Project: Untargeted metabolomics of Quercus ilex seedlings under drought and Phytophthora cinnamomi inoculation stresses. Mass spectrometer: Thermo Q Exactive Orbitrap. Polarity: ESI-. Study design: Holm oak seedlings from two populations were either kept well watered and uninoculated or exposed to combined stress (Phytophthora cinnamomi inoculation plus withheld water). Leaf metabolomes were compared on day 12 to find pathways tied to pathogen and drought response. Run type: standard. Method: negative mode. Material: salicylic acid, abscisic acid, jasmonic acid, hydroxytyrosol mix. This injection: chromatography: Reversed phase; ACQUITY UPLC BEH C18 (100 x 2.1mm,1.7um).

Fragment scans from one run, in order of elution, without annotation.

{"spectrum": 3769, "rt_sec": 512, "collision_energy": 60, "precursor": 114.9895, "peaks": {"68.9958": 100, "97.9313": 25, "69.9992": 3, "99.9259": 3, "114.9898": 2}}

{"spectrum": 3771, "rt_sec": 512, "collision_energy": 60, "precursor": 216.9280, "peaks": {"78.9591": 100, "96.9696": 42, "198.9185": 2, "116.9288": 1, "92.9597": 1, "120.9548": 1, "182.0036": 1, "142.9464": 1, "209.0296": 1, "108.0281": 1, "101.9338": 1, "105.1177": 1}}

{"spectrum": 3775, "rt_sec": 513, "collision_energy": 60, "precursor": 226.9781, "peaks": {"68.9958": 100, "78.9590": 76, "112.9856": 33, "136.9322": 30, "130.9836": 21, "102.9887": 18, "164.9269": 16, "180.9220": 12, "158.9785": 10, "62.9640": 3, "86.9936": 3, "96.9694": 2, "114.9885": 2, "57.0374": 1, "70.9987": 1, "126.9049": 1}}

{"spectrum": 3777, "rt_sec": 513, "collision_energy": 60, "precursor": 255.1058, "peaks": {"78.9591": 100, "197.0278": 44, "186.9392": 28, "255.1063": 26, "198.0361": 7, "133.0656": 6, "79.9573": 6, "183.0118": 3, "112.9854": 2, "184.0011": 1, "227.0452": 1, "222.8767": 1}}

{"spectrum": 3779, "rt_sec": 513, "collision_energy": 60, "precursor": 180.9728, "peaks": {"68.9958": 100, "112.9856": 46, "86.9863": 25, "78.9590": 2, "92.9200": 2, "84.9908": 2, "92.9940": 2}}

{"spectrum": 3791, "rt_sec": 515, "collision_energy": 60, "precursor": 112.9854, "peaks": {"68.9958": 100, "112.9856": 3}}

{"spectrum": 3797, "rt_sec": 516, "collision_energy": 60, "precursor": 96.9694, "peaks": {"78.9590": 100, "96.9696": 9}}

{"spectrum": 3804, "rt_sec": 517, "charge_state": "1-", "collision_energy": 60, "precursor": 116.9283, "peaks": {"116.9286": 100, "99.9258": 84, "100.9259": 1}}

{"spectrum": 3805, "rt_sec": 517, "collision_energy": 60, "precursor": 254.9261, "peaks": {"78.9591": 100, "186.9392": 28, "197.0278": 6, "79.9573": 3, "183.0118": 3, "184.0018": 2, "112.9858": 1, "133.0667": 1}}

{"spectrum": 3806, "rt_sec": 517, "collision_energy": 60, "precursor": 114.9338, "peaks": {"68.9958": 100, "114.9340": 27, "97.9313": 24, "69.9990": 3, "99.9261": 3}}

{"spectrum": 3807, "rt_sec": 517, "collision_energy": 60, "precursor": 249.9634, "peaks": {"68.9958": 100, "112.9856": 52, "113.9889": 50, "69.9991": 35, "155.9773": 24, "60.9872": 24, "154.9737": 20, "58.9914": 7, "78.9590": 6, "61.9882": 5, "92.8713": 3, "245.7856": 3}}

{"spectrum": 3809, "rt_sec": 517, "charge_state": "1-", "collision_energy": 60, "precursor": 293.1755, "peaks": {"221.1547": 100, "220.1469": 62, "236.1054": 46, "148.0529": 31, "205.1234": 29, "177.0921": 15, "192.1158": 10, "71.0138": 5, "164.0838": 3, "204.1152": 3, "190.1002": 2, "177.1271": 2, "149.0608": 2, "218.0948": 1, "176.0844": 1, "147.0449": 1, "217.0866": 1, "78.9589": 1}}

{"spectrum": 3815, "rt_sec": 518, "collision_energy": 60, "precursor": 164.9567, "peaks": {"78.9591": 100, "96.9696": 51, "136.9323": 1}}

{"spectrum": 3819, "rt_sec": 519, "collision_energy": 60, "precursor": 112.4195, "peaks": {"68.9957": 100}}

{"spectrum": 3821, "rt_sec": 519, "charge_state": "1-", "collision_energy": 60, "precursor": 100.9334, "peaks": {"100.9336": 100, "83.9309": 17}}

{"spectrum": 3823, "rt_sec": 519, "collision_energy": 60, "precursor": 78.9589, "peaks": {"78.9591": 100, "62.9641": 1}}

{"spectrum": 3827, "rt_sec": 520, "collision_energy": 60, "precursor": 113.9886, "peaks": {"68.9958": 100, "69.9991": 97, "113.9889": 5}}

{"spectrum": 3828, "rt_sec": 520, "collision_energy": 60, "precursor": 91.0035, "peaks": {"86.7493": 100, "78.1257": 98, "62.7209": 86, "78.7525": 85, "62.5734": 84, "51.4312": 72}}

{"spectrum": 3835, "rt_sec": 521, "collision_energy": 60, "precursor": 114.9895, "peaks": {"68.9958": 100, "97.9313": 26, "99.9257": 3, "69.9991": 2, "114.9898": 2}}

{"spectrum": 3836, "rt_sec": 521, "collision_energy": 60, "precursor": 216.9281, "peaks": {"78.9591": 100, "96.9696": 43, "120.9548": 2, "99.9259": 1, "198.9177": 1, "84.8988": 1, "137.0199": 1, "134.8461": 1}}

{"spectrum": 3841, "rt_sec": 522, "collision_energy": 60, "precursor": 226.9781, "peaks": {"68.9958": 100, "78.9591": 81, "112.9856": 31, "136.9322": 31, "130.9836": 28, "102.9887": 21, "164.9270": 16, "180.9220": 13, "158.9787": 10, "62.9642": 5, "86.9938": 3, "126.9047": 3, "114.9885": 2, "123.9108": 2, "96.9695": 1}}

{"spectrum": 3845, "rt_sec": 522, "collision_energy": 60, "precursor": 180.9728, "peaks": {"68.9958": 100, "112.9856": 44, "86.9863": 22, "78.9592": 3, "84.9908": 2, "92.9201": 2, "92.9938": 1}}

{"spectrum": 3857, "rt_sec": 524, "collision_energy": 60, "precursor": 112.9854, "peaks": {"68.9958": 100, "112.9856": 2}}

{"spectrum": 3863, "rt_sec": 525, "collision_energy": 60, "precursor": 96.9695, "peaks": {"78.9590": 100, "96.9696": 9}}

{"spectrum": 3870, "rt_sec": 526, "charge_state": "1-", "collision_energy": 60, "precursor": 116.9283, "peaks": {"116.9285": 100, "99.9258": 87, "100.9261": 1}}

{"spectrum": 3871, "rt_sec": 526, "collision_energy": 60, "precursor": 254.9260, "peaks": {"78.9590": 100, "186.9390": 29, "197.0282": 3, "184.0023": 2, "79.9574": 2, "112.9855": 1}}

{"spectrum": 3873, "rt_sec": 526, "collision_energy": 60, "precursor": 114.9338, "peaks": {"68.9958": 100, "97.9313": 24, "114.9340": 24, "69.9991": 3, "99.9257": 2}}

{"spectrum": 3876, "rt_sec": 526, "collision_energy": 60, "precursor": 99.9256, "peaks": {"99.9258": 100, "91.4589": 3, "55.2478": 3}}

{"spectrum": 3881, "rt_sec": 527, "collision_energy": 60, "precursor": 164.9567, "peaks": {"78.9591": 100, "96.9696": 54, "136.9322": 2, "108.9373": 1}}

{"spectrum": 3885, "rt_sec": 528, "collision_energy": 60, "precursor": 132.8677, "peaks": {"132.8678": 100, "102.9320": 85, "115.9207": 82, "100.9336": 33, "117.9189": 29, "99.9256": 26, "96.9694": 13, "78.9589": 13, "102.9381": 12, "101.9241": 11, "84.0987": 3, "94.1146": 3, "99.8987": 3, "102.9586": 3, "97.9773": 2, "57.9642": 2, "59.8978": 2}}

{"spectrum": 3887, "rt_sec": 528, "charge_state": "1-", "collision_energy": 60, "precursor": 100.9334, "peaks": {"100.9336": 100, "83.9308": 16, "98.9320": 1}}

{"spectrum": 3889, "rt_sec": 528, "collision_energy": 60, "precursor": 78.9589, "peaks": {"78.9591": 100, "62.9641": 1}}

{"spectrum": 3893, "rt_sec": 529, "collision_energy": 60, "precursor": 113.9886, "peaks": {"68.9958": 100, "69.9991": 96, "113.9889": 4}}

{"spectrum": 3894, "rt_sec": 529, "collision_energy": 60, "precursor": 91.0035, "peaks": {"64.2350": 100}}

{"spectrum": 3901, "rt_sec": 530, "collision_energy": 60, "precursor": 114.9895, "peaks": {"68.9958": 100, "97.9313": 22, "69.9992": 3, "114.9896": 3, "99.9260": 2}}

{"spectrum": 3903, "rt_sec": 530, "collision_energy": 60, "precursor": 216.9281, "peaks": {"78.9591": 100, "96.9696": 43, "198.9186": 2, "116.9286": 1, "148.9506": 1, "120.9545": 1, "91.9354": 1}}

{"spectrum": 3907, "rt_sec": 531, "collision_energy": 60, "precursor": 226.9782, "peaks": {"68.9958": 100, "78.9590": 88, "112.9856": 33, "136.9322": 33, "130.9836": 22, "102.9888": 22, "180.9225": 15, "164.9272": 14, "158.9782": 10, "86.9938": 5, "62.9641": 4, "96.9690": 1, "70.9986": 1}}

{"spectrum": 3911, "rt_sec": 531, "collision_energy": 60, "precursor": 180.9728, "peaks": {"68.9958": 100, "112.9856": 50, "86.9864": 22, "78.9590": 3, "92.9199": 3, "84.9908": 2, "92.9939": 1}}

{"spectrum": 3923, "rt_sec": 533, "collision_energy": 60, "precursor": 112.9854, "peaks": {"68.9958": 100, "112.9856": 2}}

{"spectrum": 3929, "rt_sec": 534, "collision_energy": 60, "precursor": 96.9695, "peaks": {"78.9590": 100, "96.9696": 9}}

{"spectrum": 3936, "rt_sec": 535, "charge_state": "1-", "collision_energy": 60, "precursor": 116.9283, "peaks": {"116.9285": 100, "99.9258": 90, "100.9258": 1}}

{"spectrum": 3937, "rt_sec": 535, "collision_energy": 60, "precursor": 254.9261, "peaks": {"78.9591": 100, "186.9391": 29, "112.9857": 2, "197.0276": 2, "79.9575": 2}}

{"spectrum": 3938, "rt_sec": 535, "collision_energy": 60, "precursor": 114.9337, "peaks": {"68.9958": 100, "114.9340": 26, "97.9313": 24, "99.9258": 3, "69.9990": 3}}

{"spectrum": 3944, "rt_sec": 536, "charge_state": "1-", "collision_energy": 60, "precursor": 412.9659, "peaks": {"168.9893": 100, "78.9591": 18, "213.0234": 16, "218.1496": 15, "189.0971": 15, "152.8758": 15, "81.9614": 14, "100.9339": 13}}

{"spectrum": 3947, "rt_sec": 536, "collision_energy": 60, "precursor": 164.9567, "peaks": {"78.9591": 100, "96.9696": 54, "136.9323": 2}}

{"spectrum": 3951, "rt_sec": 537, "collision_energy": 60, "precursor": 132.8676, "peaks": {"132.8679": 100, "115.9207": 86, "102.9320": 82, "100.9335": 46, "117.9188": 25, "99.9259": 21, "102.9380": 13, "96.9696": 13, "78.9589": 13, "101.9240": 10, "104.9867": 5, "115.0034": 4, "121.8755": 3, "101.9336": 3}}

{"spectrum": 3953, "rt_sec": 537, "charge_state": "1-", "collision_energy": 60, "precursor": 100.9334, "peaks": {"100.9336": 100, "83.9309": 16}}

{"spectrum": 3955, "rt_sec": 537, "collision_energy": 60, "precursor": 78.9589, "peaks": {"78.9591": 100, "62.9642": 1}}

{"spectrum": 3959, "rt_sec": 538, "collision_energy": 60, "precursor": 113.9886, "peaks": {"68.9958": 100, "69.9991": 97, "113.9889": 5, "97.9314": 1}}

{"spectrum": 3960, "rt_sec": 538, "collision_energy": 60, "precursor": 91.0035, "peaks": {"52.5845": 100, "61.5684": 86}}

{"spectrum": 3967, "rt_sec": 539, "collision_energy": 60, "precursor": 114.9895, "peaks": {"68.9958": 100, "97.9313": 22, "99.9258": 3, "69.9991": 3, "114.9896": 3}}

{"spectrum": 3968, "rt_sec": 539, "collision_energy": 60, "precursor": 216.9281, "peaks": {"78.9591": 100, "96.9696": 45, "198.9178": 2, "148.9502": 2, "199.8523": 1, "99.9261": 1, "102.9342": 1}}

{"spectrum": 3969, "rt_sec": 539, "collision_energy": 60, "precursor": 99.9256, "peaks": {"99.9258": 100, "71.0717": 3, "53.0046": 2, "94.9750": 2}}

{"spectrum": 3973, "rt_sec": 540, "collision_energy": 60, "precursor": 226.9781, "peaks": {"68.9958": 100, "78.9591": 87, "112.9857": 33, "136.9322": 32, "130.9837": 29, "102.9888": 25, "164.9270": 16, "180.9221": 14, "158.9785": 14, "86.9936": 6, "62.9642": 4, "126.9047": 2, "70.9987": 2, "96.9695": 2, "79.9573": 2, "75.9339": 1, "84.9596": 1, "58.0761": 1}}

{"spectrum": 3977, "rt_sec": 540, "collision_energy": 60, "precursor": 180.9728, "peaks": {"68.9958": 100, "112.9856": 46, "86.9863": 22, "78.9590": 3, "92.9201": 2, "92.9938": 2, "84.9909": 1}}

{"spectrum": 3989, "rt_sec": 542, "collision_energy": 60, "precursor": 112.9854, "peaks": {"68.9958": 100, "112.9855": 3}}

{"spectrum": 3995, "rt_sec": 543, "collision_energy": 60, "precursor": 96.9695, "peaks": {"78.9590": 100, "96.9696": 9}}

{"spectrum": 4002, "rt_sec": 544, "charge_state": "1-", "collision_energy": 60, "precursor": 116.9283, "peaks": {"116.9285": 100, "99.9258": 91, "100.9259": 1}}

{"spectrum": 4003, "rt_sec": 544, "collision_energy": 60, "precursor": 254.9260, "peaks": {"78.9590": 100, "186.9390": 25, "112.9858": 4, "79.9572": 2, "197.0279": 2, "184.0017": 1}}

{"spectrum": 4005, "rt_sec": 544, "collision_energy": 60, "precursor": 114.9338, "peaks": {"68.9958": 100, "114.9340": 26, "97.9313": 21, "69.9990": 3, "99.9259": 2}}
